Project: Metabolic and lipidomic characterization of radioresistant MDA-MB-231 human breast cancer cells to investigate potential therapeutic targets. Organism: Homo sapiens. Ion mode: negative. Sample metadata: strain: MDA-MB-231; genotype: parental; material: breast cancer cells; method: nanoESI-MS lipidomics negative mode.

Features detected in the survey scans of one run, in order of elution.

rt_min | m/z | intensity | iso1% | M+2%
1.98 | 648.4 | 2.8e3 | 64 | -
1.98 | 1039.6 | 2.7e3 | - | -
1.98 | 626.5 | 2.7e3 | - | -
1.98 | 641.3 | 2.6e3 | - | -
1.98 | 649.1 | 2.4e3 | - | -
1.99 | 617.4 | 5.0e3 | - | -
1.99 | 887.7 | 4.6e3 | - | -
1.99 | 806.0 | 4.4e3 | - | -
1.99 | 639.9 | 4.1e3 | - | -
1.99 | 600.3 | 3.7e3 | 46 | -
1.99 | 590.8 | 3.0e3 | - | -
1.99 | 819.6 | 2.8e3 | - | -
1.99 | 1040.1 | 2.8e3 | - | -
1.99 | 631.9 | 2.5e3 | - | -
1.99 | 404.3 | 2.4e3 | - | -
1.99 | 550.1 | 4.1e3 | - | -
1.99 | 1066.5 | 3.6e3 | - | -
1.99 | 600.6 | 2.5e3 | - | -
1.99 | 626.3 | 2.5e3 | - | -
1.99 | 598.0 | 2.8e3 | - | -
